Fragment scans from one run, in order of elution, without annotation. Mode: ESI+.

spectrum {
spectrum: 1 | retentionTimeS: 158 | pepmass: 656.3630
m/z RelativeIntensity
526.1816 3
527.1845 6
582.2435 10
583.2469 30
638.3028 6
639.3087 100
}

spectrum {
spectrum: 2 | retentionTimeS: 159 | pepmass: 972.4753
m/z RelativeIntensity
581.2417 12
637.3028 100
638.3087 6
654.3294 40
972.4782 34
}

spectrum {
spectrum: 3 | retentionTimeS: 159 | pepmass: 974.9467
m/z RelativeIntensity
581.2418 10
637.3027 100
638.3043 11
639.3107 6
654.3279 25
655.3292 3
659.2834 70
660.2855 3
966.4451 5
974.9545 96
}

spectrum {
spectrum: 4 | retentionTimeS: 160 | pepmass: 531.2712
m/z RelativeIntensity
119.0860 54
133.0653 11
235.1472 3
243.1008 2
263.1266 10
307.1154 6
397.1989 13
411.1776 9
531.2713 100
}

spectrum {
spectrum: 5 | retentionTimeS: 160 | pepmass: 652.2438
m/z RelativeIntensity
184.0713 7
581.2399 7
592.2311 4
635.2865 100
635.3812 5
637.3181 4
652.2393 6
}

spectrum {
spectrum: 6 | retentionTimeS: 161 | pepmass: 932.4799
m/z RelativeIntensity
581.2363 10
637.3011 100
654.3279 52
932.4816 13
}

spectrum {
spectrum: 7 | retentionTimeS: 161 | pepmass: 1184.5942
m/z RelativeIntensity
397.2003 5
531.2714 100
548.2974 11
637.3013 13
654.3292 5
1184.5911 65
}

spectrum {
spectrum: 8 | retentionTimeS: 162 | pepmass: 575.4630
m/z RelativeIntensity
149.0252 3
206.0851 2
265.2154 2
279.1610 4
279.2290 4
280.1635 4
291.2316 3
387.3535 2
389.3383 5
403.3600 15
415.3452 2
459.3418 2
461.3624 7
475.3744 6
521.4345 5
539.4386 10
557.4547 47
575.4625 100
}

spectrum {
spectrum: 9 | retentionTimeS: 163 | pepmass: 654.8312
m/z RelativeIntensity
337.0230 4
393.0838 4
525.1788 12
581.2404 45
582.2442 8
637.3018 100
638.3063 28
}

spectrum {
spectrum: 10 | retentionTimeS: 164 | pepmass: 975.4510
m/z RelativeIntensity
581.2325 14
582.2441 3
637.3043 54
638.3030 26
654.3256 7
654.3563 3
655.3168 5
655.3373 6
656.3604 3
659.2800 35
659.3109 8
660.2792 22
697.3567 3
915.3138 5
915.4443 4
957.4794 3
966.9163 7
975.4518 100
}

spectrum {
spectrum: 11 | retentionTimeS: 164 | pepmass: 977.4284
m/z RelativeIntensity
103.0733 2
263.1757 3
341.1428 3
341.1715 4
553.2475 4
582.2544 2
637.3110 8
659.2622 11
659.2887 43
659.3163 8
660.2803 6
660.3040 2
675.2675 8
915.2372 4
915.3427 4
917.4930 11
974.3056 3
977.4423 100
}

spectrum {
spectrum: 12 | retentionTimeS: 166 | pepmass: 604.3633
m/z RelativeIntensity
74.0980 12
119.0842 2
323.2752 2
324.2816 2
325.2682 9
326.2751 11
397.1944 2
411.1531 1
487.2786 3
531.2739 11
544.3720 1
546.3291 2
546.3524 2
568.3971 2
587.3224 1
587.4293 2
587.4568 2
604.3653 100
}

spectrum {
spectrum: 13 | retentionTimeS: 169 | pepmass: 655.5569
m/z RelativeIntensity
59.0631 7
526.1801 6
581.2400 5
582.2406 32
638.3054 100
655.5571 74
}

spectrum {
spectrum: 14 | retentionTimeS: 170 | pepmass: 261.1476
m/z RelativeIntensity
98.9749 100
99.9745 12
139.9975 5
140.0078 24
159.0341 23
159.1148 25
201.0587 69
}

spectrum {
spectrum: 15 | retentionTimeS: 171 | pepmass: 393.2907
m/z RelativeIntensity
71.0880 3
113.1307 3
149.0220 68
150.0251 55
151.0283 38
167.0317 11
168.0349 7
169.0394 6
279.1572 6
280.1653 3
281.1639 12
393.2917 100
}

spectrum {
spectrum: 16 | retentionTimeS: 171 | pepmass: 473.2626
m/z RelativeIntensity
59.0625 16
88.1071 1
413.2495 6
413.2649 8
413.2941 1
414.2669 1
429.3395 1
471.7609 1
473.2614 100
}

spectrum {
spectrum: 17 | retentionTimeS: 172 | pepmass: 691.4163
m/z RelativeIntensity
301.1397 27
413.2639 100
691.4111 44
}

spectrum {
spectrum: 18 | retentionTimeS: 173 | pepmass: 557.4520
m/z RelativeIntensity
159.0787 11
160.0813 5
175.0160 3
357.0690 3
373.1053 4
374.1090 4
484.1933 8
539.4464 5
540.2562 93
557.4513 100
}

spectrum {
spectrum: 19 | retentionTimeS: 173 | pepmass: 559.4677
m/z RelativeIntensity
119.0868 1
147.1202 1
293.2507 1
299.2503 1
360.0702 1
447.3546 2
463.3735 1
499.2378 1
503.1378 6
506.4171 1
523.4520 2
524.4593 1
541.4620 5
542.2621 3
542.3431 1
542.4496 1
559.4700 100
}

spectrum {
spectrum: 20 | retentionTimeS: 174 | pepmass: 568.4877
m/z RelativeIntensity
265.2147 4
279.2302 4
417.3644 6
417.3855 5
448.3372 4
479.4276 3
487.4548 4
497.4325 13
510.3896 5
515.4451 34
533.4533 100
550.4282 3
551.4661 52
568.4846 43
}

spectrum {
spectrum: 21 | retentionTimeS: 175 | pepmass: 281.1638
m/z RelativeIntensity
121.0287 6
122.0335 3
123.0363 4
149.0225 51
150.0260 85
151.0281 100
205.0827 4
206.0859 8
207.0902 17
281.1640 25
}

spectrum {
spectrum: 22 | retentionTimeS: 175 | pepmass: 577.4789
m/z RelativeIntensity
119.0846 9
120.0893 4
133.0618 3
263.1280 5
279.2328 3
391.3500 3
398.2003 4
405.3602 5
461.3547 3
463.3734 3
523.4423 6
531.2687 3
532.2699 41
541.4479 5
541.4684 4
559.4698 53
560.3010 5
577.4731 100
}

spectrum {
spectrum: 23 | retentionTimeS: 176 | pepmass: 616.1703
m/z RelativeIntensity
199.0221 1
263.2366 2
264.2354 1
281.2474 5
282.2502 3
299.2675 1
300.2584 2
317.2625 4
318.2719 5
319.2887 1
336.2153 1
498.1410 2
543.1517 1
557.1592 8
563.5025 1
581.4976 2
599.4986 2
616.1733 100
}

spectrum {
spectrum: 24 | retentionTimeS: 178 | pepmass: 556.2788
m/z RelativeIntensity
159.0802 12
175.0163 3
223.0619 4
231.0780 4
283.0481 4
355.0676 6
356.0722 4
357.0665 17
371.0980 8
372.1013 6
373.0961 26
483.1901 8
539.2528 100
556.2736 18
}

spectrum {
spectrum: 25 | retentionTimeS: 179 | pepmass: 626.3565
m/z RelativeIntensity
88.1124 13
167.0704 4
279.2230 1
431.9826 1
433.3670 22
564.2969 1
566.3710 3
573.4710 2
591.4691 2
591.4988 1
609.4009 20
609.4618 1
609.4930 2
624.3700 2
626.3589 100
}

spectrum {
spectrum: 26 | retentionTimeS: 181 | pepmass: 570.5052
m/z RelativeIntensity
371.2110 6
377.3406 100
387.3307 3
401.3391 10
419.3577 6
442.3424 4
481.4395 3
499.4438 23
499.4654 7
517.3497 16
517.4538 51
535.4717 28
535.4958 7
553.3593 12
553.3797 4
553.4326 4
553.4785 29
}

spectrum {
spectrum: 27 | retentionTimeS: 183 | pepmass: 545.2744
m/z RelativeIntensity
183.0416 13
229.0006 27
379.1045 9
435.1670 100
545.2733 49
}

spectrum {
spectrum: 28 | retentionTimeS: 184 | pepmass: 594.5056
m/z RelativeIntensity
279.2364 4
391.3553 8
405.3659 7
447.3461 3
449.3599 3
523.4490 7
541.4570 18
559.4664 100
577.4780 67
594.5023 28
}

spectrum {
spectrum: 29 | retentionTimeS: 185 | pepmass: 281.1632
m/z RelativeIntensity
123.0349 3
149.0229 57
150.0269 79
151.0275 100
205.0817 3
206.0879 10
207.0902 19
281.1628 25
}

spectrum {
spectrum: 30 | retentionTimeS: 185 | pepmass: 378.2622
m/z RelativeIntensity
83.0840 5
83.0916 4
100.1138 59
127.0569 2
149.0324 3
211.2055 22
218.0596 9
255.9868 4
256.9594 6
257.9666 10
297.0069 6
343.2356 13
361.2749 8
361.2867 7
361.3331 7
378.2674 100
}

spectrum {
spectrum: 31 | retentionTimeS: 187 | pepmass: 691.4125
m/z RelativeIntensity
301.1402 31
413.2650 100
691.4087 47
}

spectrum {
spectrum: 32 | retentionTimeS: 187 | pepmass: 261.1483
m/z RelativeIntensity
59.0622 18
85.0314 5
98.9757 100
99.9784 34
100.0392 6
139.9981 3
140.0036 21
141.0051 21
158.9929 13
159.0335 18
160.0068 19
160.0334 50
200.0590 4
201.0594 8
226.1708 13
261.1512 40
}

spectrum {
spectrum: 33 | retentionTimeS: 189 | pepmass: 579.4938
m/z RelativeIntensity
301.1398 100
543.4789 5
561.4803 17
579.4927 48
}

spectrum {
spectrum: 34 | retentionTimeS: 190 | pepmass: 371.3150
m/z RelativeIntensity
59.0632 24
101.0630 3
110.1040 5
111.0443 19
129.0538 49
147.0638 18
213.1433 3
241.1790 14
259.1880 14
266.9920 4
329.2392 21
330.2420 75
353.3280 16
354.2280 6
354.3435 4
355.1996 4
371.3115 100
}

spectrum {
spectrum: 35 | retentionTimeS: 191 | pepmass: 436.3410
m/z RelativeIntensity
57.0715 2
149.0232 26
167.0313 5
183.9504 2
261.1421 6
261.1789 1
269.2430 4
279.1540 5
324.1819 2
365.3148 2
391.2852 26
395.1042 2
401.3368 11
418.3828 5
418.4094 2
419.3212 5
419.3627 7
436.3391 100
}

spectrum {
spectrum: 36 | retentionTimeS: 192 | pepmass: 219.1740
m/z RelativeIntensity
55.0586 2
91.0504 2
98.9754 16
107.0903 2
117.0803 2
119.0828 5
121.0967 3
133.1002 5
140.0033 2
145.0984 3
158.9976 6
159.0288 6
161.0945 3
161.1310 2
175.1347 4
187.1112 2
203.1426 24
219.1731 100
}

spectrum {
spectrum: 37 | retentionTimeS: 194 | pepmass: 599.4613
m/z RelativeIntensity
219.1728 17
220.1766 19
221.1798 8
528.4876 1
546.4815 1
546.5050 1
564.5135 1
581.4500 1
582.3802 3
599.4600 100
}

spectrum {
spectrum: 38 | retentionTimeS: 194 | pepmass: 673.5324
m/z RelativeIntensity
329.2411 100
367.2811 21
389.2603 5
673.5341 80
}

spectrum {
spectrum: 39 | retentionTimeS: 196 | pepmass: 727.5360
m/z RelativeIntensity
309.2088 9
323.2264 5
383.2511 5
443.2671 16
607.4922 10
667.5145 100
727.5366 13
}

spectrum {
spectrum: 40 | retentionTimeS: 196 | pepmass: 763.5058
m/z RelativeIntensity
309.2098 7
383.2498 5
419.2259 5
419.3623 3
475.2755 3
616.4265 3
629.4525 2
630.4352 3
635.4865 9
653.5135 3
690.4442 11
701.4152 3
703.4366 4
703.5057 4
704.4178 2
727.5281 4
727.5607 2
763.5121 100
}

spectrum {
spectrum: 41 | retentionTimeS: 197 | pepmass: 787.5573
m/z RelativeIntensity
184.0718 40
185.0737 10
309.2119 19
383.2357 8
397.2968 38
401.2593 6
413.2731 5
443.2690 100
443.3015 15
443.3464 35
503.1994 19
635.4927 6
653.5137 12
667.5234 23
668.5089 6
727.4043 11
727.4543 27
727.5298 58
}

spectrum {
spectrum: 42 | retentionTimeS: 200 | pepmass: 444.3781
m/z RelativeIntensity
59.0628 28
185.1145 3
199.1631 2
301.1386 2
310.2072 2
323.2232 5
324.2274 18
363.2968 2
363.3658 2
381.3809 6
384.2448 5
391.3622 5
395.3321 4
409.3730 3
427.3319 1
427.3629 6
427.3914 2
444.3797 100
}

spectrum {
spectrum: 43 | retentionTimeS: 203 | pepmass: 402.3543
m/z RelativeIntensity
88.1172 2
95.0879 4
97.0953 2
98.0987 2
109.0951 4
163.1456 2
174.1517 17
174.9711 2
269.2442 17
283.2598 2
301.1381 12
343.3032 3
367.2600 3
367.3256 11
367.3378 2
385.2206 2
385.3494 3
402.3552 100
}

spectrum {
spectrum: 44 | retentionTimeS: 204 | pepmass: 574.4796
m/z RelativeIntensity
149.0220 48
205.0831 33
277.2169 20
279.1575 100
279.2295 22
295.2238 3
487.3846 4
515.2874 5
515.3128 20
521.4238 4
521.4449 4
539.4450 21
557.4512 86
572.6603 4
}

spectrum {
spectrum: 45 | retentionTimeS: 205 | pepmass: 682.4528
m/z RelativeIntensity
59.0627 6
119.0875 3
133.0641 2
237.1674 3
353.1918 3
369.3443 2
429.1935 1
531.2722 5
545.2445 2
581.2642 4
581.2861 3
637.3318 37
637.3785 2
646.3324 2
665.3294 7
665.3629 8
665.4697 3
682.4445 100
}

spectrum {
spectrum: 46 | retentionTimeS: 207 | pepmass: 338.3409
m/z RelativeIntensity
59.0630 51
60.0655 9
60.0829 13
149.0226 3
256.2627 5
279.1599 2
280.0893 2
303.3067 6
321.3140 10
338.3409 100
}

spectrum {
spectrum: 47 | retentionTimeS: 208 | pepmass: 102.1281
m/z RelativeIntensity
60.0473 100
60.0842 12
102.1279 48
}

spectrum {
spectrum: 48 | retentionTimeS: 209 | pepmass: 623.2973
m/z RelativeIntensity
59.0626 6
327.0845 1
328.0734 1
561.3677 1
563.2065 2
563.4127 1
605.4214 1
605.4620 1
621.2905 1
623.2996 100
}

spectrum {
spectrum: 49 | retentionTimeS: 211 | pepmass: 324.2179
m/z RelativeIntensity
69.0737 10
86.0944 3
109.1025 4
112.0740 34
123.1209 12
146.0641 25
149.0233 100
149.0443 5
205.0848 59
242.2507 3
279.0981 15
279.1591 91
}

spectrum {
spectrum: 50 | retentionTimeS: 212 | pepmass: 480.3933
m/z RelativeIntensity
88.1127 44
89.1160 15
90.1162 3
149.0247 3
167.9946 8
174.1245 3
223.0604 2
281.0383 3
373.0954 2
417.3610 2
420.2092 2
445.3535 2
445.3781 5
462.2423 3
463.1392 2
463.3717 2
463.4030 11
480.3949 100
}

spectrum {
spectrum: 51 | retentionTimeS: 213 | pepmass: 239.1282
m/z RelativeIntensity
59.0543 16
88.1136 6
105.0335 22
117.0925 9
127.0439 8
155.0442 3
163.0738 100
170.0800 11
178.9705 7
197.0935 25
}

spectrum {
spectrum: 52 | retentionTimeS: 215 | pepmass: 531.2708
m/z RelativeIntensity
59.0637 1
119.0856 26
133.0647 9
145.1005 1
220.1275 1
235.1482 2
243.0991 2
263.1237 2
277.1044 1
301.1608 2
307.1142 3
397.2017 11
411.1880 6
413.2793 1
414.2746 1
471.3227 3
531.2686 100
}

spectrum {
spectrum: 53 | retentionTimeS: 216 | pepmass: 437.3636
m/z RelativeIntensity
88.1129 17
149.0239 58
150.0255 25
167.0320 11
217.0512 12
221.2274 11
233.2220 7
256.9697 6
261.0396 32
279.1613 5
279.2249 8
280.1602 8
377.1227 100
383.3314 8
391.2849 6
392.2884 95
401.3385 25
419.3494 43
}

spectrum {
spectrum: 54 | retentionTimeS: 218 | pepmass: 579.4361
m/z RelativeIntensity
301.1393 79
561.4818 13
579.4316 100
}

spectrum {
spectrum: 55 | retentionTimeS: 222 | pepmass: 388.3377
m/z RelativeIntensity
57.0704 4
88.1118 4
89.0602 3
101.0609 7
111.0445 10
129.0536 43
147.0636 10
241.1776 10
259.1888 19
296.3321 5
307.2561 4
339.2975 8
353.3107 4
371.2310 23
371.3156 100
}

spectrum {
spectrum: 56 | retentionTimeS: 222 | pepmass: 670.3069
m/z RelativeIntensity
541.1591 7
597.2173 20
653.2790 100
670.3054 26
}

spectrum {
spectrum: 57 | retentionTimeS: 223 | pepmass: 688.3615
m/z RelativeIntensity
105.0682 4
149.0229 18
167.0341 4
279.1548 8
280.1645 10
281.1628 7
391.2865 30
392.2870 31
393.2936 25
397.2274 4
431.2226 21
549.2613 8
551.2830 25
551.3059 9
625.4025 6
628.3068 4
671.3412 39
688.3627 100
}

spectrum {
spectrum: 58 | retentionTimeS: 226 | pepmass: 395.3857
m/z RelativeIntensity
83.0841 9
109.1025 15
116.1413 8
117.1009 8
123.1086 8
127.0887 7
137.1345 11
149.1323 10
151.1462 8
166.1278 8
191.1781 9
210.1290 7
350.3369 20
359.3698 21
363.3171 12
377.1360 13
377.3911 9
395.3805 100
}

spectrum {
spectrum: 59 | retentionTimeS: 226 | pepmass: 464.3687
m/z RelativeIntensity
74.0978 55
88.1154 2
149.0291 3
165.0913 9
181.0260 3
423.3222 27
429.0863 3
429.3725 10
446.3824 4
447.1015 3
447.2883 43
447.3374 2
447.3795 9
464.3708 100
}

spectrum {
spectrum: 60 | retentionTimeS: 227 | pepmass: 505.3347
m/z RelativeIntensity
59.0631 21
115.0856 7
133.0639 7
133.0861 8
149.0247 11
167.0302 7
188.1492 5
338.2378 8
392.2744 9
429.3817 6
447.3790 40
461.3636 6
470.3543 6
487.3984 6
487.4212 7
488.2775 6
496.8752 24
505.3372 100
}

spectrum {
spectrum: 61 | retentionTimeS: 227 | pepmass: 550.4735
m/z RelativeIntensity
88.1156 4
293.2469 3
317.1016 3
318.0959 4
389.3391 3
463.3681 3
490.2554 24
490.2775 8
497.4326 10
497.4571 3
515.4402 27
533.4539 100
550.4721 78
}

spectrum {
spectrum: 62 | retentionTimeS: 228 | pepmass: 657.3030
m/z RelativeIntensity
267.1152 2
317.1850 2
379.2804 1
379.3119 1
413.2575 1
597.4185 25
597.4675 1
616.1918 1
619.4204 1
621.4243 2
640.3180 1
640.3931 2
657.3034 100
}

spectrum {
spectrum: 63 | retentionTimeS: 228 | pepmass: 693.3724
m/z RelativeIntensity
59.0644 9
301.1406 30
302.1453 32
303.1446 12
413.2681 39
414.2698 100
415.2713 70
633.1115 7
}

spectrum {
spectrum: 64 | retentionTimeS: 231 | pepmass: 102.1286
m/z RelativeIntensity
60.0469 100
60.0833 17
102.1269 51
}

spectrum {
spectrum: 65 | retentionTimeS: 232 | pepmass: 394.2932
m/z RelativeIntensity
57.0733 3
59.0630 19
116.1444 3
122.0310 3
149.0225 29
150.0261 41
151.0276 47
152.0302 17
168.0359 6
169.0394 9
170.0452 4
280.1616 5
281.1598 6
282.1643 3
311.1626 3
375.8778 3
377.3224 6
394.2950 100
}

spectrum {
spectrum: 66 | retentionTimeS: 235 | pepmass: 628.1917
m/z RelativeIntensity
207.0306 5
223.0626 25
241.0735 4
266.9962 16
281.0503 16
297.0814 8
341.0162 15
355.0685 83
371.1001 100
429.0857 14
445.1166 31
593.1494 8
611.1622 7
628.1912 75
}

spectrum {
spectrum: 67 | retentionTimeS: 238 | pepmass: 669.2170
m/z RelativeIntensity
59.0626 14
184.0754 1
219.1752 5
279.0930 2
279.1291 1
279.1643 1
391.3037 1
413.2612 1
458.2733 1
596.3489 2
609.0620 1
624.9875 1
633.2888 1
651.1507 1
652.5272 1
669.2166 100
}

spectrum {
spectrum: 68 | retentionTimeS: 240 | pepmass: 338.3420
m/z RelativeIntensity
59.0626 40
60.0660 6
60.0828 8
69.0719 1
83.0868 1
135.1156 1
149.0219 2
256.2614 5
279.1582 2
280.0925 1
303.3029 5
321.3136 9
338.3401 100
}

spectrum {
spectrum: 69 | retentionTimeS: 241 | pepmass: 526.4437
m/z RelativeIntensity
88.1131 37
184.0726 4
327.1971 2
413.2664 10
431.0720 2
431.3889 1
459.4057 2
473.4236 6
473.4399 5
491.4475 4
508.3589 2
509.3586 2
509.4016 1
509.4239 1
509.4518 5
526.4425 100
}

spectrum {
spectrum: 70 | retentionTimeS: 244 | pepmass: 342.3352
m/z RelativeIntensity
301.1396 100
325.3082 14
342.3361 10
}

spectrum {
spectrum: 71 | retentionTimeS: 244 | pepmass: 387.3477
m/z RelativeIntensity
59.0637 10
74.0971 3
85.0665 20
152.0592 6
173.1224 9
214.1670 3
267.2665 7
301.1341 4
327.0780 35
331.1327 6
339.3282 5
346.2951 5
350.9713 3
369.3369 100
370.1369 3
370.1790 5
370.3236 3
370.3488 7
}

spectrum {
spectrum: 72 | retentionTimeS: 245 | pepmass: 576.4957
m/z RelativeIntensity
279.2309 61
447.3452 4
523.4504 6
541.4576 12
559.4698 100
576.4948 91
}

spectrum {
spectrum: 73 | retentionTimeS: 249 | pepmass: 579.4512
m/z RelativeIntensity
301.1394 82
543.4722 5
544.4760 5
561.4827 13
562.4868 14
579.4475 100
}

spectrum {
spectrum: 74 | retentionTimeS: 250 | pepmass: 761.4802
m/z RelativeIntensity
179.1052 3
219.1732 54
688.3951 3
701.3962 2
744.4541 7
761.4786 100
}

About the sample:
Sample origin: Homo sapiens
Treatment: subcutaneous leptin
Clinical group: fatty liver disease (NAFLD)
Time: baseline
Material: serum
Method: positive mode QTOF
Project: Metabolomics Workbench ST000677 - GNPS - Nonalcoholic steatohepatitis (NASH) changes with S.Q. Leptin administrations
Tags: Metabolomics Workbench, ST000677, MS analysis
